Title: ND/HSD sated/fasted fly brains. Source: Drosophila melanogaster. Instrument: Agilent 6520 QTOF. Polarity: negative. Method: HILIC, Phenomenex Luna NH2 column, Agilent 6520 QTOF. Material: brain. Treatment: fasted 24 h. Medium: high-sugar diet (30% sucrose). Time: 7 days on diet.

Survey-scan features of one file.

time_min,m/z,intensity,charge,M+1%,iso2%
0.19,398.865,6.4e2,-,-,-
0.21,414.876,7.7e2,-,-,-
0.24,358.881,6.6e2,-,-,-
0.29,352.857,9.2e2,-,-,-
0.33,312.910,7.0e2,-,-,-
0.34,285.046,7.8e2,-,-,-
0.34,274.877,6.3e2,-,-,-
0.39,534.807,7.6e2,-,-,-
0.41,214.911,8.3e2,-,-,-
0.44,156.949,8.9e2,-,-,-
0.46,270.880,1.4e3,-,-,-
0.46,352.853,8.3e2,-,-,-
0.51,691.976,9.1e2,-,-,-
0.53,194.938,1.4e3,-,-,-
0.58,121.028,7.2e2,-,-,-
0.59,233.042,8.7e2,-,-,-
0.66,186.973,9.3e2,-,-,-
0.66,293.890,7.3e2,-,-,-
0.66,253.023,6.8e2,-,-,-
0.68,194.938,2.0e3,-,-,-
0.68,398.863,6.7e2,-,-,-
0.69,1034.989,7.9e2,-,-,-
0.69,356.996,7.8e2,-,-,-
0.69,214.913,7.3e2,-,-,-
0.69,1031.973,6.7e2,-,-,-
0.71,208.070,1.7e3,-,-,-
0.71,312.906,1.1e3,-,-,-
0.71,274.881,8.0e2,-,-,-
0.71,358.878,7.9e2,-,-,-
0.71,287.910,7.3e2,-,-,-
0.73,235.180,1.1e3,-,-,-
0.73,150.937,9.7e2,-,-,-
0.73,318.886,6.8e2,-,-,-
0.73,138.018,6.8e2,-,-,-
0.74,177.038,1.2e3,-,-,-
0.76,397.865,8.3e2,-,-,-
0.78,435.082,1.8e3,1,24,-
0.78,417.072,1.2e3,-,-,-
0.78,152.933,8.0e2,-,-,-
0.79,417.075,1.2e3,-,-,-
0.79,338.896,1.2e3,-,-,-
0.79,352.859,9.3e2,-,-,-
0.79,134.972,8.8e2,-,-,-
0.79,414.867,7.8e2,-,-,-
0.79,212.915,7.5e2,-,-,-
0.79,253.018,6.6e2,-,-,-
0.81,156.946,1.6e3,-,-,-
0.81,176.927,6.5e2,-,-,-
0.83,335.901,1.4e3,-,-,-
0.88,247.047,1.5e3,-,-,-
0.88,233.047,1.4e3,-,-,-
0.88,456.828,7.3e2,-,-,-
0.88,1034.991,7.0e2,-,-,-
0.89,209.064,7.1e2,-,-,-
0.93,352.854,8.3e2,-,-,-
0.94,254.903,8.9e2,-,-,-
0.94,475.839,7.8e2,-,-,-
0.99,691.978,1.2e3,-,-,-
0.99,212.911,9.1e2,-,-,-
0.99,176.982,8.8e2,-,-,-
1.01,233.924,1.8e3,-,-,-
1.01,176.929,8.7e2,-,-,-
1.01,152.932,7.0e2,-,-,-
1.01,135.971,6.8e2,-,-,-
1.03,285.046,1.1e3,-,-,-
1.03,358.879,8.1e2,-,-,-
1.03,257.923,7.8e2,-,-,-
1.04,397.864,9.2e2,-,-,-
1.13,208.070,1.8e3,-,-,-
1.14,235.179,8.3e2,-,-,-
1.16,120.037,1.0e3,-,-,-
1.16,212.915,8.1e2,-,-,-
1.16,272.882,8.0e2,-,-,-
1.16,254.905,6.6e2,-,-,-
1.18,233.045,1.6e3,-,-,-
1.18,270.881,1.4e3,-,-,-
1.18,352.858,9.6e2,-,-,-
1.18,691.970,7.8e2,-,-,-
1.19,214.910,9.8e2,-,-,-
1.19,261.058,6.6e2,-,-,-
1.23,138.940,9.3e2,-,-,-
1.23,176.980,8.8e2,-,-,-
1.26,395.867,7.8e2,-,-,-
1.28,94.980,6.6e2,-,-,-
1.28,176.926,6.6e2,-,-,-
1.33,247.045,1.2e3,-,-,-
1.33,253.018,6.4e2,-,-,-
1.39,1031.981,6.5e2,-,-,-
1.39,397.858,6.4e2,-,-,-
1.41,115.078,7.7e2,-,-,-
1.41,417.072,7.5e2,-,-,-
1.41,214.914,6.8e2,-,-,-
1.44,210.925,2.0e3,-,-,-
1.46,270.881,1.2e3,-,-,-
1.48,691.976,8.6e2,-,-,-
1.51,247.049,1.5e3,-,-,-
1.53,434.350,7.9e2,-,-,-
1.54,138.939,6.7e2,-,-,-
1.56,490.413,1.1e3,1,38,-
1.56,430.388,8.9e2,-,-,-
